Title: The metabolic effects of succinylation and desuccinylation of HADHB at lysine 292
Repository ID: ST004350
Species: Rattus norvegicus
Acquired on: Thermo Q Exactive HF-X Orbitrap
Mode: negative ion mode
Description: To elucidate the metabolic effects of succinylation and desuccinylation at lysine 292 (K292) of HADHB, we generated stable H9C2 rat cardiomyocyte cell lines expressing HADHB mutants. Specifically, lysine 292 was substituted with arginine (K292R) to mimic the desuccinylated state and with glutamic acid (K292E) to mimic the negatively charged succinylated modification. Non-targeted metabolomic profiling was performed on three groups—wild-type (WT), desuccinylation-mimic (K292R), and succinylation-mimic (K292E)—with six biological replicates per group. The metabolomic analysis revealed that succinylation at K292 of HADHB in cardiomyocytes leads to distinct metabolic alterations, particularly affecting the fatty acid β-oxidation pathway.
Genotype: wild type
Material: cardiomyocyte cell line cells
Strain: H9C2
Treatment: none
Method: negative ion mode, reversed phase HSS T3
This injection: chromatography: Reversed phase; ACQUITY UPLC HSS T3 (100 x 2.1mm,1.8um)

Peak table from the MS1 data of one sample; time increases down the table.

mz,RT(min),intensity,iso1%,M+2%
208.9301,4.06,6.4e5,-,-
121.0383,4.06,6.2e5,-,-
189.1126,4.07,2.0e6,-,-
199.1692,4.07,1.6e6,-,-
655.0251,4.07,1.3e6,-,-
129.0909,4.07,1.3e6,-,-
881.3778,4.07,8.3e5,-,-
315.1739,4.07,8.0e5,-,-
115.0026,4.07,6.2e5,-,-
382.9758,4.08,1.7e6,-,-
336.9492,4.08,8.5e5,-,-
183.0041,4.08,8.4e5,-,-
209.0473,4.08,7.8e5,-,-
204.0661,4.08,6.3e5,-,-
166.0503,4.08,5.8e5,-,-
317.0019,4.10,5.0e6,17,-
292.9595,4.10,4.0e6,-,-
300.9713,4.10,3.1e6,-,-
314.9666,4.10,2.8e6,-,-
90.0337,4.10,2.3e6,-,-
354.9578,4.10,2.2e6,-,-
250.9955,4.10,1.5e6,-,-
360.9917,4.10,1.4e6,-,-
316.9628,4.10,1.4e6,-,-
249.9867,4.10,1.2e6,-,-
602.9477,4.10,9.8e5,-,-
256.9818,4.10,7.9e5,-,-
219.0226,4.10,7.5e5,-,-
266.9893,4.11,6.1e6,-,-
376.9655,4.11,4.4e6,19,-
248.9785,4.11,2.5e6,-,-
558.9865,4.11,2.2e6,-,-
294.9558,4.11,1.7e6,-,-
492.9885,4.11,1.5e6,-,-
147.0437,4.11,9.3e5,-,-
169.0857,4.12,6.3e6,-,-
323.0749,4.12,2.5e6,-,-
172.1417,4.12,9.6e5,-,-
227.0569,4.13,7.3e6,-,-
240.0423,4.13,4.5e6,-,-
239.0593,4.13,4.0e6,-,-
194.0452,4.13,3.3e6,-,-
203.0140,4.13,2.9e6,-,-
299.0317,4.13,1.8e6,-,-
223.0277,4.13,1.8e6,-,-
267.0899,4.13,1.2e6,-,-
242.0390,4.13,1.1e6,-,-
137.0962,4.13,8.6e5,-,-
201.0169,4.15,6.3e6,-,-
175.9996,4.15,1.2e6,-,-
125.0961,4.16,4.7e6,-,-
298.1475,4.16,3.2e6,-,-
384.0494,4.16,2.9e6,-,-
390.1229,4.16,1.7e6,-,-
290.0663,4.16,1.4e6,-,-
269.2487,4.16,1.1e6,-,-
209.0792,4.17,4.5e6,-,-
408.1272,4.17,2.0e6,-,-
167.0438,4.17,1.6e6,-,-
104.0342,4.17,1.1e6,-,-
186.0159,4.18,4.1e6,-,-
238.0742,4.18,3.6e6,-,-
274.1043,4.18,3.0e6,-,-
547.9577,4.18,1.2e6,-,-
250.1441,4.18,1.0e6,-,-
98.0649,4.20,4.9e6,-,-
486.1373,4.20,4.1e6,-,-
82.0697,4.20,3.8e6,-,-
126.4311,4.20,3.3e6,-,-
125.6896,4.20,3.1e6,-,-
124.0472,4.20,1.5e6,-,-
357.1134,4.20,1.5e6,-,-
353.1155,4.20,1.2e6,-,-
97.0647,4.20,8.3e5,-,-
246.0188,4.21,5.8e6,-,-
351.0337,4.21,4.4e6,-,-
224.0374,4.21,2.5e6,-,-
207.0575,4.21,2.0e6,-,-
456.1074,4.21,1.9e6,-,-
306.1233,4.21,1.8e6,-,-
184.9848,4.21,1.7e6,-,-
284.0495,4.21,1.4e6,-,-
321.0915,4.22,2.3e6,-,-
163.0392,4.22,1.9e6,-,-
337.1219,4.23,2.2e6,-,-
179.0701,4.23,1.6e6,-,-
99.0440,4.23,1.3e6,-,-
162.8383,4.23,1.3e6,-,-
106.9796,4.23,1.3e6,-,-
167.0704,4.23,1.2e6,-,-
98.0237,4.23,8.2e5,-,-
203.0314,4.25,4.5e6,-,-
233.0846,4.26,2.2e6,-,-
131.0705,4.26,1.6e6,-,-
130.0581,4.26,9.5e5,-,-
85.0283,4.26,8.2e5,-,-
288.1273,4.27,6.8e6,14,-
92.9269,4.27,5.1e6,-,-
302.1432,4.27,4.1e6,-,-
94.9240,4.27,3.2e6,-,-
276.9740,4.27,2.4e6,-,-
124.0394,4.27,9.4e5,-,-
144.0654,4.27,9.2e5,-,-
112.0391,4.27,7.9e5,-,-
253.2167,4.27,7.1e5,-,-
225.1123,4.28,9.8e5,-,-
352.0357,4.28,9.0e5,-,-
215.0916,4.30,1.3e6,-,-
389.0909,4.30,5.8e5,-,-
227.0922,4.31,1.8e6,-,-
208.9823,4.31,7.2e5,-,-
277.0159,4.32,6.3e6,19,39
224.0274,4.32,4.7e6,-,-
225.0248,4.32,2.8e6,-,-
225.0074,4.32,2.6e6,-,-
301.0584,4.32,2.2e6,18,-
368.1054,4.32,9.8e5,-,-
217.0470,4.32,9.7e5,-,-
226.1072,4.32,5.7e5,-,-
152.0704,4.33,1.8e6,-,-
91.0541,4.33,1.0e6,-,-
229.1075,4.33,5.4e5,-,-
267.0898,4.35,2.3e6,-,-
111.0804,4.35,7.7e5,-,-
185.1541,4.35,7.1e5,-,-
136.0473,4.35,5.4e5,-,-
223.0973,4.35,5.2e5,-,-
207.0222,4.36,1.2e6,-,-
119.9459,4.36,7.8e5,-,-
505.9875,4.36,6.2e5,-,-
154.9273,4.37,4.6e6,-,-
446.1946,4.37,2.9e6,21,-
321.0916,4.37,2.6e6,21,-
323.1063,4.37,2.1e6,-,-
476.0903,4.37,1.3e6,-,-
376.1335,4.37,1.2e6,-,-
215.1283,4.37,1.1e6,-,-
213.0552,4.37,7.9e5,-,-
338.0485,4.37,5.8e5,-,-
346.0551,4.37,5.8e5,-,-
132.9906,4.38,1.1e6,-,-
212.9789,4.38,8.6e5,-,-
98.9549,4.38,6.7e5,-,-
294.4801,4.38,5.7e5,-,-
116.9323,4.38,5.6e5,-,-
151.0387,4.40,7.1e6,9,-
214.1447,4.40,5.2e6,13,-
216.0688,4.40,1.6e6,-,-
522.1578,4.40,1.2e6,-,-
155.1068,4.40,7.7e5,-,-
260.9754,4.40,7.0e5,-,-
170.0443,4.40,6.7e5,-,-
174.9457,4.40,5.3e5,-,-
272.0887,4.40,5.2e5,-,-
165.0910,4.41,9.4e5,-,-
157.0495,4.41,8.3e5,-,-
356.1262,4.41,5.9e5,-,-
178.0583,4.41,5.3e5,-,-
251.1110,4.42,2.2e6,-,-
338.1434,4.42,1.4e6,-,-
180.9778,4.42,6.8e5,-,-
427.1664,4.42,6.2e5,-,-
245.1387,4.42,5.8e5,-,-
235.0143,4.42,5.2e5,-,-
186.1128,4.43,1.2e6,-,-
265.1052,4.43,7.2e5,-,-
327.1385,4.43,7.0e5,-,-
269.0879,4.43,5.4e5,-,-
387.1474,4.43,5.2e5,-,-
166.0135,4.45,4.8e6,-,-
177.0549,4.45,4.6e6,-,-
113.0595,4.45,2.6e6,-,-
179.0340,4.45,2.1e6,-,-
581.2821,4.45,9.0e5,-,-
502.2212,4.45,6.8e5,-,-
193.0496,4.45,5.3e5,-,-
192.9578,4.45,5.3e5,-,-
133.0647,4.46,1.4e6,-,-
223.0184,4.46,1.3e6,-,-
602.2014,4.46,1.1e6,-,-
181.0860,4.46,1.0e6,-,-
104.0342,4.46,9.4e5,-,-
195.0651,4.46,9.4e5,-,-
264.1272,4.46,8.3e5,-,-
213.1853,4.46,5.3e5,-,-
78.9607,4.46,5.1e5,-,-
178.9721,4.47,4.4e6,-,-
201.0233,4.47,2.1e6,-,-
196.0249,4.47,8.9e5,-,-
211.1331,4.47,7.0e5,-,-
139.0392,4.47,5.5e5,-,-
243.0097,4.48,4.8e6,-,-
299.0249,4.48,1.8e6,-,-
222.0584,4.48,9.9e5,-,-
139.1116,4.48,9.2e5,-,-
300.0226,4.48,6.7e5,-,-
361.2133,4.48,6.7e5,-,-
255.1226,4.50,1.1e6,-,-
158.9379,4.50,8.3e5,-,-
146.9648,4.50,6.9e5,-,-
187.1330,4.50,6.0e5,-,-
207.1055,4.51,4.7e6,-,-
208.0063,4.51,2.3e6,-,-
223.0634,4.51,1.2e6,-,-
524.2065,4.52,4.1e6,-,-
111.0075,4.52,7.9e5,-,-
227.1286,4.52,7.4e5,-,-
321.0914,4.53,4.8e6,21,-
275.1033,4.53,1.7e6,-,-
149.0597,4.53,1.3e6,-,-
273.0796,4.53,9.4e5,-,-
299.0518,4.55,1.7e6,-,-
483.1702,4.55,1.4e6,-,-
146.9820,4.55,1.3e6,-,-
251.0925,4.55,1.2e6,-,-
302.5328,4.55,9.3e5,-,-
606.0751,4.55,8.2e5,-,-
305.0964,4.56,4.3e6,-,-
256.2352,4.56,3.6e6,-,-
207.9596,4.56,2.7e6,-,-
326.1095,4.56,1.1e6,-,-
99.9246,4.56,9.0e5,-,-
90.0266,4.57,3.4e6,-,-
149.5199,4.57,2.1e6,-,-
150.4837,4.57,2.1e6,-,-
322.9923,4.57,2.0e6,-,-
151.9895,4.57,1.3e6,-,-
108.0206,4.57,1.2e6,-,-
154.0133,4.57,1.1e6,-,-
209.9565,4.57,9.4e5,-,-
225.0247,4.58,5.1e6,-,-
277.0157,4.58,4.5e6,-,-
225.0071,4.58,4.3e6,-,-
279.0117,4.58,2.4e6,-,-
269.9598,4.58,1.6e6,-,-
221.0666,4.58,1.5e6,-,-
151.0099,4.58,7.5e5,-,-
88.0030,4.60,1.1e6,-,-
114.0186,4.60,8.0e5,-,-
116.9712,4.61,4.8e6,-,-
299.0255,4.62,3.9e6,25,-
357.1006,4.62,2.4e6,-,-
554.2149,4.62,2.1e6,-,-
293.0970,4.62,1.3e6,-,-
353.0123,4.62,8.6e5,-,-
88.0110,4.62,6.0e5,-,-
179.0703,4.63,7.7e5,-,-
180.9887,4.63,5.9e5,-,-
319.0775,4.65,1.4e6,-,-
181.1224,4.65,1.2e6,-,-
283.1183,4.65,8.2e5,-,-
192.9576,4.65,6.6e5,-,-
189.0183,4.65,5.7e5,-,-
317.0145,4.66,2.3e6,-,-
316.1585,4.66,1.6e6,-,-
269.1393,4.66,1.6e6,-,-
223.0955,4.66,1.1e6,-,-
134.9423,4.66,8.7e5,-,-
109.0285,4.66,5.4e5,-,-
168.1022,4.67,2.5e6,-,-
189.1126,4.67,2.2e6,-,-
208.9833,4.67,1.4e6,-,-
305.1508,4.67,1.3e6,-,-
153.0545,4.67,8.0e5,-,-
157.0497,4.67,7.3e5,-,-
398.1276,4.67,6.9e5,-,-
151.0249,4.67,6.8e5,-,-
384.1454,4.68,1.3e6,-,-
322.1658,4.68,9.9e5,-,-
133.0647,4.68,9.6e5,-,-
338.1193,4.68,7.6e5,-,-
614.2783,4.68,6.8e5,-,-
524.2068,4.68,6.3e5,-,-
400.1189,4.68,5.6e5,-,-
259.1179,4.68,5.5e5,-,-
177.0549,4.70,3.9e6,16,-
219.1056,4.70,2.7e6,-,-
201.9565,4.70,7.5e5,-,-
83.2719,4.70,6.9e5,-,-
190.0357,4.70,6.4e5,-,-
229.0614,4.70,5.9e5,-,-
360.1023,4.70,5.9e5,-,-
229.1335,4.70,5.9e5,-,-
137.0345,4.71,6.4e6,-,-
415.0931,4.71,5.3e6,26,-
253.1067,4.71,5.3e6,14,-
431.0687,4.71,4.4e6,31,-
391.0507,4.71,3.7e6,22,36
369.0673,4.71,2.9e6,-,-
117.0335,4.71,2.1e6,-,-
453.0501,4.71,1.9e6,-,-
139.1116,4.71,1.5e6,-,-
667.1868,4.71,1.4e6,-,-
169.0495,4.71,6.9e5,-,-
505.9875,4.71,6.0e5,-,-
111.0803,4.71,5.2e5,-,-
168.0296,4.72,2.8e6,-,-
96.9654,4.72,1.0e6,-,-
255.1227,4.72,1.0e6,-,-
127.0135,4.72,7.6e5,-,-
236.0777,4.72,7.4e5,-,-
514.1681,4.72,7.1e5,-,-
213.1851,4.72,6.2e5,-,-
97.0648,4.72,5.8e5,-,-
155.0336,4.72,5.5e5,-,-
460.2113,4.73,1.5e6,-,-
93.0335,4.73,7.1e5,-,-
298.1295,4.73,7.0e5,-,-
231.1237,4.73,6.6e5,-,-
478.1685,4.73,6.2e5,-,-
132.0292,4.73,5.5e5,-,-
242.0792,4.73,5.5e5,-,-
140.0345,4.73,5.1e5,-,-
211.1333,4.75,3.2e6,15,-
340.1220,4.75,1.8e6,-,-
277.1076,4.75,1.7e6,-,-
339.1450,4.75,1.2e6,-,-
271.1539,4.75,1.2e6,-,-
112.9982,4.75,6.9e5,-,-
336.0906,4.75,6.0e5,-,-
253.1436,4.76,3.9e6,10,-
269.2488,4.76,9.9e5,-,-
98.9728,4.76,6.7e5,-,-
187.1334,4.78,3.6e6,-,-
321.0915,4.78,3.6e6,-,-
180.0294,4.78,2.2e6,-,-
153.0910,4.78,7.0e5,-,-
239.0894,4.78,6.8e5,-,-
279.1240,4.80,2.6e6,-,-
174.9460,4.80,6.8e5,-,-
308.9568,4.80,6.8e5,-,-
75.0077,4.80,6.0e5,-,-
217.0023,4.81,3.7e6,-,-
163.0751,4.81,2.8e6,-,-
492.1244,4.81,2.1e6,-,-
111.0075,4.81,9.1e5,-,-
301.2012,4.81,9.0e5,-,-
102.0550,4.81,7.8e5,-,-
147.0289,4.81,7.0e5,-,-
285.0334,4.82,3.1e6,-,-
193.0986,4.82,2.2e6,-,-
142.0193,4.82,2.1e6,-,-
223.0826,4.82,8.8e5,-,-
127.1117,4.82,5.7e5,-,-
401.0934,4.85,2.3e6,-,-
614.2210,4.85,1.2e6,-,-
236.0951,4.85,6.0e5,-,-
91.0274,4.85,5.8e5,-,-
463.0913,4.86,1.5e6,-,-
447.1198,4.86,1.2e6,-,-
114.0373,4.86,1.0e6,-,-
423.0755,4.86,1.0e6,-,-
193.0892,4.86,9.9e5,-,-
351.1108,4.86,9.5e5,-,-
124.0394,4.86,8.9e5,-,-
235.0996,4.86,8.3e5,-,-
242.0388,4.86,6.1e5,-,-
289.0091,4.86,5.2e5,-,-
208.1477,4.87,7.3e6,9,-
124.1321,4.87,5.1e6,-,-
186.1658,4.87,1.7e6,-,-
207.1411,4.87,1.6e6,-,-
166.0502,4.87,9.0e5,-,-
275.2794,4.87,8.5e5,-,-
284.1341,4.87,6.7e5,-,-
119.9459,4.87,5.7e5,-,-
152.0028,4.87,5.7e5,-,-
209.0665,4.87,5.6e5,-,-
171.0269,4.88,2.2e6,-,-
154.0912,4.88,1.7e6,-,-
281.0590,4.88,1.1e6,-,-
150.0148,4.88,1.1e6,-,-
299.0953,4.88,9.5e5,-,-
112.0392,4.88,7.5e5,-,-
184.9848,4.88,6.4e5,-,-
156.0658,4.88,5.7e5,-,-
143.9903,4.88,5.6e5,-,-
162.8927,4.88,5.3e5,-,-
166.0133,4.90,2.5e6,-,-
302.1068,4.90,8.4e5,-,-
230.1221,4.91,1.6e6,-,-
278.1430,4.91,1.4e6,-,-
361.0419,4.91,1.3e6,-,-
244.9844,4.91,1.0e6,-,-
197.0810,4.91,9.7e5,-,-
257.0482,4.91,9.4e5,-,-
269.1756,4.91,7.3e5,-,-
121.1014,4.91,7.0e5,-,-
229.0501,4.91,6.8e5,-,-
147.0437,4.92,4.5e6,-,-
213.1124,4.92,2.9e6,-,-
274.2016,4.92,9.9e5,-,-
207.0685,4.92,9.1e5,-,-
246.1700,4.92,9.0e5,-,-
255.1235,4.92,7.3e5,-,-
298.1661,4.93,8.7e5,-,-
559.2342,4.93,6.7e5,-,-
394.1318,4.93,5.3e5,-,-
317.1538,4.93,5.2e5,-,-
223.0182,4.95,1.5e6,-,-
